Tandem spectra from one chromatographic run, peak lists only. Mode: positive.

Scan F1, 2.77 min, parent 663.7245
mz,intensity
607.2863,100
551.2345,71
608.3059,31
552.2557,26
495.2418,19
496.1794,12
646.7523,8
627.7625,7
607.5862,6
626.5614,6
551.5117,5
644.7102,5
629.5249,5
609.2562,5
553.2850,5
625.7314,5
603.7267,5
626.9066,4
336.1692,4
623.7409,4
552.4414,4
601.9835,4

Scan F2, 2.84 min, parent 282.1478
mz,intensity
247.2021,100
263.1953,92
265.1555,79
180.0070,46
264.1733,29
249.0383,22
111.0960,22
245.1037,21
163.0799,20
266.1621,20
205.0486,20
220.1326,16
135.1234,16
139.1485,15
246.2257,14
248.1587,13
191.2032,13
177.1290,12
148.0447,12
226.1295,12
153.1117,11
262.0649,11

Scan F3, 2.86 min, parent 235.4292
mz,intensity
191.0832,100
203.0653,96
189.8559,82
175.0180,80
218.9868,72
206.9539,63
189.0067,56
176.0393,56
159.0753,48
157.0371,47
121.0266,46
217.0139,43
185.0199,41
193.2006,39
193.9716,34
117.0489,31
130.9059,27
216.0247,26
190.1475,26
179.0840,25
173.9282,24
207.1652,24

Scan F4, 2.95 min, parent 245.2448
mz,intensity
217.0548,100
120.0530,63
209.1479,32
183.0141,32
215.0756,30
227.0539,24
113.0495,24
226.1116,22
181.0658,21
135.1157,21
189.1461,19
171.0740,18
219.9906,18
184.1318,17
121.0724,17
199.0871,16
131.0843,15
202.2125,15
159.0851,15
211.1467,14
236.0535,12
211.9597,10

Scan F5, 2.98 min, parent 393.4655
mz,intensity
268.1306,100
269.2324,39
334.0530,35
150.0084,30
252.1782,28
322.2131,27
265.1409,24
251.1587,21
375.2340,21
134.0907,19
357.8302,19
323.0928,18
199.0294,17
376.2756,17
227.0677,17
358.0876,16
335.2658,15
374.2629,15
291.3411,14
267.1856,14
374.8990,14
295.1470,14

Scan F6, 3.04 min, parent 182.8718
mz,intensity
163.0394,100
141.8855,25
171.8663,21
180.9280,16
125.0755,13
118.9909,12
121.0526,10
153.0217,8
165.1153,7
161.0313,4

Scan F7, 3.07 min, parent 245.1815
mz,intensity
120.0875,100
217.0784,70
183.0458,51
225.1076,30
225.9134,25
228.9677,21
200.0631,20
216.7726,15
163.1311,14
215.2078,13
228.0761,13
119.1153,12
219.9636,12
148.0531,12
203.7719,11
221.8971,10
147.0530,10
199.1781,9
135.9604,8
172.9955,8
240.2960,8
125.9282,8

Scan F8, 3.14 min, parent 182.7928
mz,intensity
141.9220,100
163.0534,75
109.0530,70
123.0345,59
138.0843,56
125.1157,51
137.0840,33
163.8650,21
139.0258,16
135.1430,4
165.1125,3

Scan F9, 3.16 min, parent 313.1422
mz,intensity
177.0108,100
188.0085,82
145.0407,79
293.2004,52
295.2521,33
252.8708,22
146.0207,21
250.9007,21
165.1094,20
282.9449,20
109.1201,19
293.8478,17
257.1304,16
268.0468,16
299.9592,16
137.0929,15
237.0609,15
292.3347,13
163.0843,13
108.0844,12
296.1783,12
161.9906,12

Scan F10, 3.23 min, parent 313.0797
mz,intensity
177.0098,100
144.9943,66
293.8805,64
237.1723,55
295.1752,54
293.1318,45
187.9451,36
137.0905,32
277.1657,32
294.7264,31
294.1588,29
239.1557,29
253.8934,26
250.9595,23
267.9982,22
153.1303,22
135.0529,21
290.7407,20
172.1797,20
254.9985,19
237.9733,18
112.8700,18

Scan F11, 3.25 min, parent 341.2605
mz,intensity
322.1599,100
281.0767,72
296.9678,50
323.1174,48
324.0413,40
282.2516,26
281.7625,25
109.0764,25
224.9995,25
281.9769,24
247.2257,24
307.0935,22
207.8043,21
121.0531,21
123.1407,20
277.0551,20
325.0273,20
307.8971,20
187.0844,19
324.3641,19
285.1476,19
136.9949,19

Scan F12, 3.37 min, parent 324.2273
mz,intensity
114.0645,100
306.0579,36
307.0607,36
192.9219,27
289.0632,26
156.1061,11
264.9539,10
225.0682,10
247.0586,9
311.9019,8
231.0141,8
279.0099,8
292.0057,7
205.0935,7
305.1756,7
281.9557,6
249.1062,6
219.9921,5
301.8423,5
234.0382,5
304.9719,5
189.1037,4

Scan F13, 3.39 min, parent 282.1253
mz,intensity
263.1816,100
265.1948,90
247.1726,90
179.9637,50
248.9850,34
205.0808,31
163.1284,26
245.1414,23
246.1561,21
149.1683,15
264.1933,14
136.9836,13
177.2070,13
220.0008,13
153.1127,13
248.1689,13
241.0417,12
123.1659,12
220.9893,12
266.1558,12
202.9828,12
135.0524,11

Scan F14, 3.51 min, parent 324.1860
mz,intensity
303.7421,100
307.0857,86
267.0017,86
114.0729,74
302.1510,73
304.0945,54
293.0493,52
277.8315,48
289.9844,44
306.0499,42
225.1097,40
279.9840,38
265.0266,38
230.9177,38
304.7737,35
284.1939,35
305.1319,34
306.2966,33
221.0220,31
271.0217,30
206.1155,28
278.1412,27

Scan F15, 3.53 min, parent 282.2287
mz,intensity
263.1807,100
247.1946,85
265.1755,66
179.9527,47
262.1514,22
149.0878,17
135.0964,16
163.1196,16
248.2238,14
165.1952,13
249.0084,13
245.1988,13
177.1174,13
250.0341,12
125.1032,11
191.2145,11
205.0094,10
180.1432,10
220.0705,10
198.2460,9
168.9866,9
121.0682,9

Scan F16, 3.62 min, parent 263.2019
mz,intensity
245.1613,100
243.1165,68
136.0522,35
205.9280,21
208.1105,20
180.0350,20
260.9906,20
175.1151,20
221.8448,20
243.9766,19
217.9705,18
246.0916,16
203.9531,16
160.0558,16
161.2021,15
201.8030,15
231.1691,15
175.9861,14
202.8339,14
119.0760,11
203.0247,11
200.1471,11

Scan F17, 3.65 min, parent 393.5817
mz,intensity
268.1589,100
377.1720,40
269.1889,35
376.2982,30
376.0292,27
134.0204,24
335.1351,23
375.2964,20
374.1625,17
364.0119,16
171.0349,16
294.0211,14
213.1396,14
278.9585,11
376.9158,11
348.0306,11
357.8324,10
237.1193,10
229.9786,10
356.9233,10
361.6779,9
227.1655,9

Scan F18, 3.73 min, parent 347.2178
mz,intensity
303.0204,100
232.9617,67
304.0267,15
329.1154,6
330.1020,6
233.9736,5
305.0638,4
328.0587,4
327.3007,3
190.9140,3
326.9946,2

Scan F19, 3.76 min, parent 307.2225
mz,intensity
289.0488,100
287.0562,40
194.9759,30
289.9965,15
192.9839,12
263.0284,11
269.0094,9
246.9841,9
259.0408,9
288.0209,9
119.0231,7
121.0405,7
205.0064,7
221.0109,6
271.0145,6
233.0378,6
244.9871,6
222.9273,6
167.0259,5
169.0182,5
240.9703,4
270.0035,4

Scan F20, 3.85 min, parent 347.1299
mz,intensity
303.0500,100
232.9901,33
328.0347,32
327.0286,22
313.1044,22
307.0867,18
330.1559,17
317.0934,15
315.2238,14
286.9666,13
302.0146,11
304.0077,11
328.9717,11
292.3280,10
268.9366,10
344.9971,9
190.8669,9
327.3834,9
322.6890,7
343.9595,7
180.0219,7
324.0207,7

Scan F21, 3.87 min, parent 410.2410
mz,intensity
392.0622,100
374.0840,53
356.0890,48
344.0714,45
261.0647,31
375.1220,21
393.1520,19
391.2193,17
224.0166,12
345.0818,11
357.0660,10
242.1049,10
312.1819,9
283.1280,9
394.0668,8
347.0641,8
349.0259,7
190.0827,7
334.1057,7
242.9890,6
258.0578,6
347.9948,6

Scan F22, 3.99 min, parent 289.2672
mz,intensity
271.0494,100
246.9926,57
243.0433,52
205.0327,36
232.9856,24
228.9851,14
272.0839,13
201.0112,10
225.0539,9
215.0488,8
261.1025,8
253.0241,7
217.0340,6
180.9853,6
205.9905,5
231.0145,5
227.0100,4
248.0184,4
244.0259,4
121.1391,4
233.9515,3
213.0199,3

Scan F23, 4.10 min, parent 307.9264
mz,intensity
289.0550,100
247.0139,19
290.0403,16
271.0450,12
193.0120,7
231.0576,5
111.0691,4
233.0027,4
243.0702,3
291.0197,2
248.0241,2

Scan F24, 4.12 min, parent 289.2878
mz,intensity
271.0413,100
247.0096,46
243.0536,41
205.0370,30
233.0159,22
229.0443,20
253.0369,11
272.0738,10
215.0748,9
231.0588,7
225.0374,7
261.0473,5
244.1208,5
201.0743,4
206.0586,4
181.0439,3
177.0715,3
227.0465,3
189.0616,3
214.0934,2
247.9951,2
230.0829,2

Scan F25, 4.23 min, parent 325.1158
mz,intensity
289.0417,100
307.0458,83
290.0464,16
157.0851,9
308.0438,7
139.0412,3
169.0220,3

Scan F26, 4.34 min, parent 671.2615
mz,intensity
347.0690,100
633.9670,41
635.8763,26
347.9942,23
654.3017,17
653.6638,14
633.0235,12
634.8503,12
635.1198,11
408.7793,11
607.0143,10
606.0155,9
608.7756,9
617.6744,9
624.9406,8
402.9916,8
549.0561,8
640.3975,8
617.0541,7
651.3969,7
595.1193,7
631.7941,7

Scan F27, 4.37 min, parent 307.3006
mz,intensity
289.0232,100
271.0076,12
290.0297,11
247.0669,10
288.0021,8
111.1161,6
193.0179,5
139.0547,5
121.1046,4
204.9844,4
230.9941,3
232.9875,3
229.0463,3
287.0466,3
262.9774,3
194.9456,2
278.2197,2
248.0403,2
246.0300,2

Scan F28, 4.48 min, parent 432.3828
mz,intensity
414.1600,100
416.1666,37
415.1786,30
142.0828,23
222.0960,17
396.1806,12
370.1651,9
246.1605,9
264.1465,8
220.1158,7
273.0806,6
316.0800,6
291.0704,6
386.1124,6
193.0131,5
397.1560,4
274.0571,4
180.0487,3
372.1336,3
317.1204,3
238.0707,3
223.1025,3

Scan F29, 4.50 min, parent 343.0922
mz,intensity
230.9643,100
324.9934,94
323.0923,93
325.2504,78
126.0725,63
307.0889,54
282.1858,47
324.0067,46
309.1934,40
267.1279,31
208.0387,30
279.9478,28
299.1681,25
123.0890,25
281.0844,23
302.0963,22
272.0894,22
326.0576,22
231.9995,21
216.1335,20
283.2390,19
301.0998,19

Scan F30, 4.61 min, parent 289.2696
mz,intensity
204.9864,100
232.9832,47
271.0458,39
246.9902,20
243.0768,15
229.0213,12
205.9789,7
272.0303,5
231.0772,5
190.9738,4
218.9977,4
253.0353,4
233.9804,3
214.9696,3
224.9999,3
244.9417,3
187.0454,2
216.9644,2
188.9770,2

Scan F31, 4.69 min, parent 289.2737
mz,intensity
204.9729,100
232.9835,48
271.0237,42
243.0429,24
246.9985,19
229.0484,16
206.0150,7
231.0393,6
272.0135,6
214.9626,4
201.0334,4
190.9343,3
225.0698,3
217.0482,3
234.0455,3
248.0772,2
219.0319,2
227.0167,2
261.0306,2

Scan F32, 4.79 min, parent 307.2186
mz,intensity
289.0556,100
287.0438,45
290.0735,15
271.0269,13
111.0856,10
288.0237,10
247.0298,9
139.0833,8
259.0429,7
157.0735,7
243.0687,4
205.0453,3
229.0252,3
232.9778,3

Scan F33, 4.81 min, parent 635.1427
mz,intensity
329.0092,100
616.1537,38
328.0345,37
327.0294,36
617.1145,22
330.0596,18
618.1387,12
597.9001,10
482.1331,9
459.0271,7
599.0096,7
583.1113,6
611.7853,6
599.9999,6
619.0436,5
481.1615,5
603.1226,5
595.8911,4
609.6758,4
614.3969,4
554.5842,4
481.5619,4

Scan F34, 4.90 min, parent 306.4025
mz,intensity
287.0060,100
289.0257,68
288.0033,20
259.0432,15
219.0122,14
111.0691,13
247.0169,11
271.0839,11
243.0631,6
232.9636,4
139.1096,4
259.9883,3
230.9765,3
169.0148,2
237.0797,2
205.0382,2

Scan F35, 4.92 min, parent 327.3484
mz,intensity
283.0243,100
176.0529,19
249.0218,19
318.0846,13
243.7406,13
174.9903,12
291.0218,12
284.0220,11
280.9280,11
285.8344,11
308.0715,11
222.0216,10
257.9281,9
309.2720,9
272.2091,8
307.2407,8
203.9813,8
269.1454,7
181.2075,7
243.0211,6
240.2092,6
310.2090,6

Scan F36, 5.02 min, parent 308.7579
mz,intensity
169.0148,100
291.0495,51
123.0471,50
141.0917,47
159.0770,33
289.0754,31
151.0207,26
273.0610,14
249.0420,9
263.0538,7
220.9436,7
290.0951,5
194.9673,5
210.9909,5
170.0111,5
111.1177,5
157.0551,4
247.1088,4
292.0279,4
245.0525,3
142.0941,3
270.9773,2

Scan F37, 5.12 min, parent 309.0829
mz,intensity
169.0360,100
159.0375,68
123.0346,56
290.9978,50
141.0448,48
150.9870,36
273.1380,14
220.9848,9
192.9772,8
249.0352,6
170.0518,4
195.0689,4
160.1323,4
263.0245,3
124.0763,3
292.0519,3
142.0984,2
250.0890,2
289.1609,2

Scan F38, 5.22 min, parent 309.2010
mz,intensity
168.9895,100
291.0365,70
141.0738,59
159.0792,55
123.0636,50
151.0219,36
249.0270,11
273.0169,10
169.9757,10
292.0464,9
220.9549,8
263.0833,8
195.0239,7
160.0931,5
124.1026,4
247.0735,3
289.0190,3
192.9545,3
264.1433,3
100.0780,3
235.1727,2

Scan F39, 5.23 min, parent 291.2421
mz,intensity
273.0605,100
192.9971,75
194.9735,47
255.0960,34
245.0280,27
123.0592,24
227.0492,21
231.0400,20
274.0774,13
166.9519,12
188.9721,10
213.0174,10
181.0609,9
215.1526,9
204.9980,9
229.0326,8
246.0125,7
216.9976,7
193.9694,7
168.9360,7
221.0568,6
249.0950,5

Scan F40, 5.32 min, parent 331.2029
mz,intensity
232.9733,100
313.0483,25
289.0538,12
234.0014,9
190.9909,6

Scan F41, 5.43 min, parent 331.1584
mz,intensity
232.9831,100
313.0489,39
190.9795,14
289.0693,13
234.0005,10
314.1046,6
290.0537,3
285.0594,3

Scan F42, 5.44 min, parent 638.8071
mz,intensity
331.0562,100
332.0895,16
329.0386,12
523.0843,2

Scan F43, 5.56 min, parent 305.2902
mz,intensity
287.0334,100
269.0112,88
259.0513,48
241.0339,33
246.9782,17
270.0451,15
288.0104,12
218.9803,11
228.9761,9
231.0195,9
243.0743,7
237.0306,6
260.0724,5
242.0885,5
194.9397,4
229.9621,2
119.0404,2
207.0030,2

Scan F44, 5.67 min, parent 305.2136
mz,intensity
287.0143,100
269.0383,84
259.0737,39
241.0517,33
207.0378,19
285.1337,19
277.0542,18
246.9653,17
218.9787,13
230.9920,9
236.9613,9
243.0483,8
286.1089,7
228.9459,7
270.1000,6
260.0403,4
194.9903,4
287.9340,4
213.0164,4
257.1048,4
263.0259,3
267.0780,3

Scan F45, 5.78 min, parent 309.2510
mz,intensity
169.0030,100
289.0241,73
291.0543,72
123.0074,62
159.0284,57
141.0582,50
150.9964,26
273.0592,24
249.0446,16
263.0541,13
221.0657,13
290.0062,12
292.0958,9
208.9348,8
271.0880,7
261.1131,7
192.9982,6
213.1166,5
248.0029,5
194.9171,5
276.0794,5
171.1306,5

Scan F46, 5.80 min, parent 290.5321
mz,intensity
121.0499,100
271.0320,19
231.0063,19
204.9843,14
122.0454,11
245.0225,8
243.0640,8
273.0610,7
193.0205,6
247.0347,5
272.0716,4
228.9974,3
233.0013,3
103.0753,3
194.9687,2

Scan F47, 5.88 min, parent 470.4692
mz,intensity
180.0619,100
166.9947,30
194.9695,29
453.1251,24
291.0535,14
181.0449,12
167.9594,6
454.0673,4
195.9754,3
255.0468,3
291.9821,3
273.1068,2
244.9891,2
451.2320,2
227.0805,2
179.1985,2

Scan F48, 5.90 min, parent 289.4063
mz,intensity
121.0910,100
271.0336,42
205.0117,17
230.9746,16
246.9971,12
272.0389,10
245.0504,10
242.9228,9
260.9888,8
225.0881,6
122.0612,6
194.8358,5
216.0825,4
269.9850,4
201.1081,4
161.1782,3
188.9969,3
264.9282,3
194.9955,3
192.8895,3
232.9422,3
104.0852,3

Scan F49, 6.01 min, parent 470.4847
mz,intensity
180.0416,100
166.9567,30
453.1934,25
291.0432,25
195.0034,24
179.1338,11
451.1779,10
181.0944,9
454.0926,9
273.0723,8
332.9966,8
452.0732,8
168.0340,5
323.0784,5
188.9680,4
303.0360,4
433.0465,4
380.0227,4
411.1463,4
226.9701,3
205.0206,3
254.9515,3

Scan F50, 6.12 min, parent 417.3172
mz,intensity
249.0628,100
250.0141,11
231.0391,10
399.0955,7
179.0272,5
207.1327,4
232.0345,2

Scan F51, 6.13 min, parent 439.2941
mz,intensity
395.0880,100
396.1060,32
271.0085,13
313.0081,6
351.0589,5
355.1453,5
269.1192,4
232.9298,4
289.1229,3
311.0624,3
272.0153,2
191.0098,2
271.1958,2

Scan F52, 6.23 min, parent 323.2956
mz,intensity
169.0132,100
155.0960,65
123.0741,51
291.0855,31
305.0801,27
173.0830,15
273.0982,12
249.0776,8
170.0010,8
194.9827,6
221.0114,6
124.0715,6
141.1064,5
292.0412,5
150.9952,5
306.1179,5
263.0715,4
156.0815,4
274.0466,3
247.0387,2

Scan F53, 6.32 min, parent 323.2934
mz,intensity
169.0340,100
155.0842,51
123.0779,42
291.0173,40
305.0539,21
273.0410,17
173.0703,13
194.9591,8
292.0861,7
220.9956,7
249.0647,6
170.0002,6
306.0282,4
245.0146,4
151.0675,4
263.1061,3
156.1613,3
124.0657,3
141.0590,3
277.0587,2
193.0237,2
304.0994,2

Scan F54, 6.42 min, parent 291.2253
mz,intensity
273.0476,100
194.9976,50
123.1118,32
192.9905,25
255.0417,21
245.0419,20
167.0203,18
227.0900,18
213.0540,17
231.0479,16
189.0462,14
205.0219,11
229.0453,10
221.0257,9
274.0738,9
181.0264,8
247.0240,8
169.0270,8
177.0379,6
163.0162,5
203.0474,5
271.0698,5

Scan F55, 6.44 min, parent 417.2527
mz,intensity
249.0657,100
397.1149,24
398.1079,21
399.1252,19
275.0138,15
257.0029,13
231.0581,12
292.9850,11
250.0787,10
317.0543,10
207.0843,9
179.0105,7
275.9930,7
258.0281,6
381.2244,6
379.0873,5
400.1711,5
387.0164,5
194.9787,4
317.9913,4
291.0950,3
331.0748,3

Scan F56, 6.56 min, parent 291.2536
mz,intensity
273.0487,100
193.0057,65
195.0019,54
123.0959,51
255.0670,16
227.1090,15
213.0771,15
231.0676,14
167.0000,14
169.0243,13
274.0376,13
221.0600,12
245.0479,9
205.0514,9
189.0754,8
151.0568,7
249.0724,7
181.0736,5
229.0440,5
247.0674,4
163.0029,4
124.0840,4

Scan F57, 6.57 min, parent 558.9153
mz,intensity
541.1609,100
542.1263,30
373.1543,19
523.1886,10
355.1799,8
539.2181,6
391.1280,6
374.1507,6
371.1176,3
540.2153,3
413.0883,3
356.1949,3
524.0789,3
372.2049,2

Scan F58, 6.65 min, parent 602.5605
mz,intensity
313.0408,100
456.0551,20
314.0547,14
455.0692,4

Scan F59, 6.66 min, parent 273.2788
mz,intensity
192.9920,100
205.0121,56
245.0502,52
227.0878,25
255.0614,25
230.9804,13
193.9843,9
219.0480,7
178.9200,6
228.9773,6
189.0123,5
105.1178,5
217.0837,5
214.9949,5
246.1693,4
206.0141,4
181.0044,4
212.9671,4
162.9492,3
138.0215,3
256.0157,3
198.9974,3

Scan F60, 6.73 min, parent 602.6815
mz,intensity
313.0378,100
456.0758,21
455.0872,14
314.0748,12
409.0353,2
507.0447,2
457.1024,2

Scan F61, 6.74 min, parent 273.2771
mz,intensity
193.0038,100
204.9897,52
245.0500,39
255.0508,23
227.0636,17
202.9934,9
231.0660,9
188.9946,7
181.1063,6
178.9670,6
194.0198,6
105.1234,5
246.0801,5
229.0172,5
151.0052,4
177.0195,4
228.0688,3
163.0267,3
212.9955,3
199.1350,3
256.0516,3
205.9563,3

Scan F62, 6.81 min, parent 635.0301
mz,intensity
536.0211,100
437.9945,42
537.0365,34
617.0363,20
591.0707,18
438.9947,8
344.9815,6
592.0836,6
538.0109,5
327.0081,5
615.0387,5
397.2022,5
513.0170,4
618.1102,4
616.1141,4
346.9997,4
572.1061,3
440.0005,3
573.1199,3
485.1037,3
486.1000,3
449.0226,3

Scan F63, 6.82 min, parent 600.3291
mz,intensity
455.1300,100
311.0411,47
313.0521,20
456.0652,14
454.1255,8
291.0403,6
454.6743,3
312.0460,3

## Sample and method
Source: Fungi
MS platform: amaZon X
Preparation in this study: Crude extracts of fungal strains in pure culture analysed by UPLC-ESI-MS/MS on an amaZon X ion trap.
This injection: setting: root endosphere isolate; material: crude extract of pure fungal culture; method: UPLC-ESI-MS/MS, amaZon X
Project: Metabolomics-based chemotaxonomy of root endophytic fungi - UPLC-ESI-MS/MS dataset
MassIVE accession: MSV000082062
